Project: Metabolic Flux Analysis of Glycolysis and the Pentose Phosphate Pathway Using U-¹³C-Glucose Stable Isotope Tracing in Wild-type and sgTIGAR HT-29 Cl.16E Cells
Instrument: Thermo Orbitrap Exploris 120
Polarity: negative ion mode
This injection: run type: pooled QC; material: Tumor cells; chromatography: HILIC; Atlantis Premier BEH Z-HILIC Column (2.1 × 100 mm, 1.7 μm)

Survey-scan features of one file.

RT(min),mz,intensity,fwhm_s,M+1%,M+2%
3.63,138.8901,2.7e5,5,-,-
3.63,520.6033,2.7e5,2,-,-
3.63,562.5881,2.7e5,2,-,-
3.63,118.0159,2.6e5,10,-,-
3.63,808.3988,2.4e5,2,-,-
3.63,442.6767,2.4e5,2,-,-
3.63,814.3895,2.2e5,2,-,-
3.63,157.8628,2.2e5,2,-,-
3.63,634.5232,2.0e5,1,-,-
3.63,636.5203,2.0e5,2,-,-
3.63,325.0779,1.8e5,5,-,-
3.63,506.6260,1.8e5,2,-,-
3.63,157.0394,1.7e5,2,-,-
3.63,564.5846,1.7e5,3,-,-
3.63,139.8970,1.7e5,6,-,-
3.63,284.2676,1.6e5,9,-,-
3.63,159.8452,1.5e5,4,-,-
3.63,80.9168,1.4e5,3,-,-
3.63,90.0098,1.4e5,11,-,-
3.63,148.0074,1.4e5,5,-,-
3.63,215.0153,1.4e5,7,-,-
3.63,266.0894,1.2e5,8,-,-
3.63,130.0874,1.2e6,10,8,-
3.63,255.2329,1.0e6,15,-,-
3.63,116.0717,9.7e5,5,11,-
3.63,84.0455,8.3e5,3,-,-
3.63,201.0710,7.4e5,11,-,-
3.63,592.5389,3.3e5,2,-,-
3.63,96.0203,3.3e5,10,-,-
3.63,824.3726,2.7e5,1,-,-
3.63,144.8664,2.7e5,3,-,-
3.63,830.3631,2.6e5,2,-,-
3.63,828.3677,2.4e5,2,-,-
3.63,458.6507,2.3e5,3,-,-
3.63,650.4972,2.2e5,1,-,-
3.63,532.5832,2.0e5,2,-,-
3.63,174.8286,1.9e5,3,-,-
3.63,596.5333,1.8e5,2,-,-
3.63,846.3377,1.7e5,1,-,-
3.63,126.9050,1.5e5,3,-,-
